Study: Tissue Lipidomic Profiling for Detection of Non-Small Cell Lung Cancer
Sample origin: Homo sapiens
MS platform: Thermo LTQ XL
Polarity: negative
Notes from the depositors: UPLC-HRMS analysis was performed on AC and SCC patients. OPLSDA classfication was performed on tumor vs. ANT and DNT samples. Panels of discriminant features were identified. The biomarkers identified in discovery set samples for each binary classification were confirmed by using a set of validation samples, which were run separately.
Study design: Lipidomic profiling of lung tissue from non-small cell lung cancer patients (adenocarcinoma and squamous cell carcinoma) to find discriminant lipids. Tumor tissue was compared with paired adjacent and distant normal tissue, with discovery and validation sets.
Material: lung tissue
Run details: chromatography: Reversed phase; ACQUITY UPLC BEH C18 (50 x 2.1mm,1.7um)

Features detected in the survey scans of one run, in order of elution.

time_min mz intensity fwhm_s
12.62 709.571 1.5e5 16
12.62 987.636 1.5e5 23
12.62 111.007 1.4e5 15
12.62 154.998 8.6e4 12
12.62 1084.713 7.7e4 10
12.64 173.008 9.8e5 12
12.64 830.593 7.0e5 13
12.64 1183.300 5.6e5 12
12.64 325.078 2.6e5 14
12.64 129.018 2.6e5 9
12.64 593.572 9.2e4 17
12.64 959.527 8.3e4 12
12.66 792.594 8.7e4 14
12.66 195.050 8.6e4 30
12.68 1016.727 1.1e6 13
12.68 146.024 6.0e5 5
12.68 404.105 3.2e5 10
12.68 677.585 2.0e5 20
12.70 592.568 2.2e5 14
12.70 192.023 1.1e5 15
12.70 720.482 8.9e4 12
12.70 970.722 7.9e4 13
12.72 834.625 6.7e5 14
12.72 721.586 1.3e5 16
12.72 797.966 1.1e5 12
12.72 458.422 8.4e4 37
12.72 938.660 7.6e4 13
12.74 1018.733 2.2e5 14
12.74 1170.292 2.0e5 10
12.74 678.588 1.2e5 13
12.74 136.862 9.0e4 13
12.76 113.988 1.7e5 24
12.76 173.081 9.8e4 309
12.78 765.606 1.0e5 20
12.78 824.632 9.2e4 20
12.78 171.066 7.6e4 196
12.80 146.024 6.6e5 8
12.80 821.632 4.5e5 16
12.80 914.674 1.7e5 16
12.80 775.624 1.2e5 9
12.80 181.079 1.2e5 9
12.80 773.646 1.2e5 16
12.80 733.617 9.7e4 15
12.80 141.019 9.6e4 25
12.80 207.917 9.3e4 16
12.80 938.785 8.4e4 16
12.80 846.603 7.7e4 8
12.82 771.638 5.5e5 15
12.82 901.654 1.9e5 15
12.82 961.620 1.7e5 16
12.84 128.009 1.1e6 28
12.84 734.631 8.5e5 17
12.84 773.616 4.8e5 20
12.84 690.543 2.3e5 17
12.84 696.617 2.0e5 17
12.84 697.619 1.4e5 9
12.84 1174.781 1.4e5 15
12.84 875.686 1.1e5 14
12.84 720.614 1.0e5 14
12.86 870.669 2.4e5 14
12.86 806.608 2.4e5 14
12.86 732.615 2.2e5 15
12.86 764.603 1.7e5 20
12.86 710.605 1.2e5 22
12.86 851.642 9.9e4 14
12.86 790.598 8.2e4 15
12.87 729.615 9.8e5 16
12.87 645.602 4.4e5 15
12.87 772.641 3.2e5 16
12.87 835.672 3.2e5 16
12.87 152.034 9.2e4 7
12.87 728.633 9.0e4 17
12.89 899.649 1.1e6 17
12.89 860.640 3.3e5 18
12.89 774.620 2.4e5 18
12.89 823.633 2.0e5 16
12.89 1173.779 1.5e5 17
12.89 824.585 1.3e5 18
12.89 172.653 1.2e5 17
12.89 951.680 1.0e5 21
12.91 967.636 1.6e5 15
12.91 718.599 1.4e5 15
12.91 863.687 1.2e5 9
12.91 181.079 1.1e5 44
12.91 915.678 9.9e4 16
12.93 990.712 7.6e5 14
12.93 644.599 7.4e5 17
12.93 772.512 2.0e5 24
12.93 850.636 1.7e5 10
12.93 160.051 1.0e5 21
12.93 217.014 8.7e4 19
12.93 714.614 8.3e4 22
12.95 157.051 1.0e5 27
12.95 808.588 1.0e5 17
12.97 119.024 1.6e5 49
12.97 906.636 1.4e5 13
12.99 146.024 6.6e5 12
13.01 656.558 4.5e5 19
13.01 703.600 2.2e5 14
13.01 618.583 2.0e5 15
13.01 137.023 2.0e5 23
13.01 671.604 7.6e4 13
13.03 130.040 1.2e5 28
13.03 225.013 8.3e4 27
13.05 747.601 1.1e5 17
13.07 993.652 1.7e5 14
13.07 670.600 1.4e5 15
13.07 875.670 1.0e5 16
13.07 133.040 1.0e5 44
13.09 987.635 1.4e5 13
13.09 915.631 9.1e4 29
13.11 925.664 9.2e5 15
13.11 248.960 5.2e5 15
13.11 431.141 2.1e5 20
13.11 940.689 1.3e5 16
13.11 112.987 1.2e5 34
13.11 195.025 1.1e5 15
13.11 197.963 9.9e4 8
13.11 297.069 9.7e4 10
13.11 154.973 8.7e4 14
13.13 797.654 2.6e5 12
13.13 738.588 2.2e5 13
13.13 1199.793 1.2e5 15
13.13 181.063 9.5e4 10
13.14 769.625 4.9e5 12
13.14 426.126 3.3e5 14
13.14 786.615 2.7e5 14
13.14 531.175 2.0e5 12
13.14 794.614 1.9e5 10
13.14 415.110 1.2e5 13
13.16 470.127 5.1e5 19
13.16 370.141 4.5e5 26
13.16 547.147 3.9e5 27
13.16 372.140 2.7e5 23
13.16 726.627 7.6e4 16
13.18 358.952 8.6e4 10
13.18 756.593 8.2e4 15
13.20 134.864 1.7e5 35
13.20 299.919 1.4e5 12
13.20 746.497 1.1e5 19
13.20 407.169 9.9e4 23
13.20 870.669 9.2e4 8
13.22 733.612 6.5e5 10
13.22 325.078 3.4e5 7
13.22 279.089 3.2e5 8
13.22 709.600 2.7e5 9
13.22 1180.797 2.4e5 7
13.22 804.591 1.6e5 9
13.22 311.169 1.1e5 9
13.22 798.529 9.5e4 7
13.22 856.611 8.7e4 8
13.22 337.206 8.2e4 8
13.22 269.960 8.1e4 7
13.24 126.904 7.1e5 10
13.24 170.832 5.8e5 7
13.24 706.592 5.3e5 9
13.24 244.067 3.8e5 10
13.24 132.867 3.1e5 22
13.24 772.513 2.9e5 7
13.24 339.200 2.9e5 8
13.24 265.148 2.8e5 8
13.24 469.022 2.4e5 8
13.24 325.185 2.1e5 8
13.24 224.803 1.6e5 13
13.24 174.829 1.4e5 7
13.24 309.175 1.3e5 8
13.24 256.955 1.2e5 16
13.24 197.807 1.1e5 7
13.24 473.283 1.1e5 19
13.24 307.067 1.1e5 10
13.24 178.858 1.0e5 6
13.24 174.860 9.3e4 7
13.24 353.201 9.2e4 6
13.24 154.998 8.9e4 7
13.24 212.849 8.8e4 5
13.24 177.859 7.8e4 5
13.24 421.227 7.7e4 8
13.26 146.024 6.1e5 12
13.26 168.835 3.9e5 8
13.26 172.829 2.7e5 8
13.26 918.624 2.7e5 8
13.26 743.610 2.4e5 8
13.26 139.006 2.3e5 25
13.26 180.859 1.5e5 5
13.26 406.110 1.3e5 12
13.26 895.627 1.3e5 8
13.26 724.912 1.1e5 39
13.26 195.810 8.6e4 5
13.26 156.894 7.7e4 31
13.28 890.641 6.3e5 6
13.28 936.581 5.0e5 6
13.28 178.977 4.3e5 65
13.28 832.624 2.2e5 7
13.28 861.672 1.6e5 6
13.28 226.801 1.2e5 21
13.30 1154.780 5.0e5 6
13.30 937.686 4.6e5 6
13.30 886.656 2.2e5 7
13.30 764.603 1.1e5 8
13.30 968.653 9.6e4 5
13.30 986.550 8.5e4 5
13.30 102.629 7.7e4 6
13.32 848.618 8.6e5 7
13.32 174.955 8.1e5 51
13.32 938.688 4.5e5 7
13.32 746.568 4.5e5 6
13.32 808.667 4.2e5 6
13.32 1140.719 3.0e5 7
13.32 980.682 2.8e5 6
13.32 102.520 2.0e5 7
13.32 898.700 1.7e5 5
13.32 946.694 1.6e5 5
13.32 102.518 1.4e5 6
13.32 998.734 1.3e5 5
13.32 940.687 1.3e5 13
13.32 102.631 1.2e5 6
13.32 990.649 9.1e4 6
13.32 696.618 9.0e4 7
13.32 947.029 8.9e4 5
13.34 780.593 8.2e5 7
13.34 495.479 4.7e5 6
13.34 742.577 3.6e5 8
13.34 893.695 3.2e5 8
13.34 792.592 2.8e5 5
13.34 988.689 2.0e5 6
13.34 777.968 1.7e5 5
13.34 1148.726 1.3e5 5
13.34 271.228 9.1e4 41
13.34 381.280 8.7e4 27
13.34 424.331 8.0e4 10
13.36 293.176 7.8e5 111
13.36 734.591 6.8e5 6
13.36 637.590 6.6e5 6
13.36 782.655 6.2e5 6
13.36 954.666 5.1e5 6
13.36 911.669 4.1e5 6
13.36 1114.704 3.5e5 7
13.36 367.265 3.3e5 14
13.36 705.578 2.4e5 6
13.36 840.575 1.9e5 7
13.36 768.596 1.5e5 14
13.36 1052.697 1.2e5 8
13.36 656.577 1.2e5 6
13.36 181.062 1.2e5 24
13.36 972.717 1.2e5 5
13.36 714.626 1.1e5 7
13.36 481.333 8.3e4 13
13.38 666.606 1.1e6 7
13.38 1166.782 1.1e6 6
13.38 927.680 9.3e5 6
13.38 849.663 4.7e5 6
13.38 799.667 3.3e5 6
13.38 1004.682 2.4e5 5
13.38 880.690 2.4e5 6
13.38 876.682 1.7e5 5
13.38 942.705 1.2e5 5
13.38 948.681 9.0e4 8
13.40 708.576 1.1e6 5
13.40 657.580 4.7e5 5
13.40 630.561 4.7e5 6
13.40 856.624 3.6e5 5
13.40 910.565 2.9e5 6
13.40 742.636 2.1e5 5
13.40 423.327 1.9e5 14
13.41 818.593 8.8e5 7
13.41 162.019 6.9e5 823
13.41 1198.807 6.7e5 6
13.41 892.605 3.0e5 7
13.41 920.678 2.4e5 5
13.41 773.655 1.4e5 6
13.41 795.564 1.0e5 6
13.41 325.218 9.6e4 14
13.43 700.603 1.1e6 6
13.43 885.708 7.1e5 6
13.43 727.622 6.5e5 8
13.43 783.967 4.5e5 6
13.43 901.665 4.5e5 6
13.43 325.078 4.2e5 8
13.43 279.089 3.4e5 7
13.43 774.529 3.3e5 5
13.43 381.085 2.9e5 5
13.43 939.682 2.7e5 5
13.43 823.648 2.0e5 6
13.43 664.625 2.0e5 5
13.43 154.998 1.6e5 7
13.43 960.577 1.6e5 8
13.43 992.728 1.4e5 5
13.43 265.057 1.4e5 12
13.43 812.668 8.2e4 9
13.43 278.093 8.0e4 6
13.45 866.590 1.0e6 6
13.45 1186.726 8.0e5 5
13.45 903.719 6.7e5 6
13.45 129.018 4.8e5 10
13.45 231.931 4.5e5 25
13.45 187.941 4.2e5 13
13.45 111.007 3.0e5 9
13.45 830.608 2.9e5 5
13.45 912.597 2.8e5 6
13.45 1188.742 2.4e5 6
13.45 928.560 1.9e5 5
13.45 211.154 1.9e5 5
13.45 646.615 1.8e5 5
13.45 211.405 1.1e5 5
13.45 275.994 9.3e4 8
13.45 308.985 8.1e4 31
13.47 674.587 2.6e5 7
13.47 789.549 1.1e5 23
13.47 337.206 8.5e4 15
13.49 684.616 1.0e6 6
13.49 642.561 9.1e5 5
13.49 785.653 6.8e5 6
13.49 835.647 5.9e5 6
13.49 862.666 2.9e5 7
13.49 694.594 2.8e5 6
13.49 1187.795 2.1e5 6
13.49 920.640 1.6e5 7
13.49 841.598 1.1e5 5
13.49 1027.753 1.0e5 5
13.49 164.064 9.4e4 15
13.49 929.640 7.8e4 5
13.51 314.078 1.0e6 5
13.51 1004.728 8.7e5 6
13.51 240.059 7.4e5 5
13.51 315.075 7.2e5 5
13.51 166.040 5.8e5 5
13.51 241.056 5.6e5 6
13.51 150.008 3.3e5 3
13.51 721.612 3.0e5 6
13.51 736.647 2.5e5 6
13.51 718.639 2.5e5 8
13.51 298.047 2.1e5 5
13.51 209.067 1.3e5 6
13.51 299.044 1.3e5 5
13.51 662.611 1.2e5 3
13.51 817.681 9.2e4 5
13.53 708.616 1.1e6 8
13.53 776.603 8.4e5 5
13.53 772.610 7.7e5 6
13.53 752.603 7.4e5 6
13.53 858.669 4.5e5 6
13.53 742.549 3.2e5 9
13.53 1036.752 3.2e5 6
13.53 728.534 2.3e5 10
13.53 804.635 1.6e5 5
13.53 786.624 1.5e5 7
13.53 945.689 1.5e5 6
13.53 740.642 1.2e5 6
13.55 856.689 5.1e5 6
13.55 873.681 3.1e5 5
13.55 681.615 2.4e5 12
13.55 632.599 1.8e5 8
13.55 179.055 1.4e5 30
13.55 343.125 9.3e4 12
13.55 383.354 8.4e4 17
13.57 896.677 7.5e5 6
13.57 470.127 6.2e5 14
13.57 750.587 4.1e5 5
13.57 426.126 2.8e5 12
13.57 850.634 2.6e5 10
13.57 794.614 2.2e5 9
13.57 948.708 2.1e5 6
13.57 901.704 1.6e5 9
13.57 181.063 1.5e5 12
13.57 249.978 1.5e5 14
13.57 236.105 1.5e5 59
13.57 415.110 8.0e4 9
13.59 830.674 8.8e5 6
13.59 820.646 5.7e5 8
13.59 1174.740 5.2e5 5
13.59 890.695 4.8e5 6
13.59 547.147 2.6e5 8
13.59 699.590 2.6e5 8
13.59 880.667 2.5e5 5
13.59 1014.705 2.3e5 5
13.59 668.620 2.1e5 5
13.59 189.008 2.0e5 31
13.59 532.926 1.4e5 46
13.59 716.597 1.1e5 7
13.59 683.226 9.3e4 8
13.59 475.256 9.0e4 10
13.59 241.093 7.9e4 13
13.61 370.141 9.5e5 6
13.61 1098.710 7.9e5 6
13.61 248.960 4.4e5 5
13.61 725.606 3.8e5 10
13.61 341.126 3.7e5 7
13.61 938.672 3.5e5 7
13.61 531.174 3.3e5 6
13.61 469.022 3.3e5 7
13.61 698.586 3.1e5 9
13.61 824.619 3.0e5 6
13.61 279.089 2.7e5 6
13.61 358.953 1.6e5 7
13.61 812.619 1.5e5 6
13.61 711.562 1.5e5 5
13.61 170.832 1.4e5 7
13.61 356.952 1.2e5 6
13.61 355.953 1.1e5 7
13.61 299.919 1.1e5 10
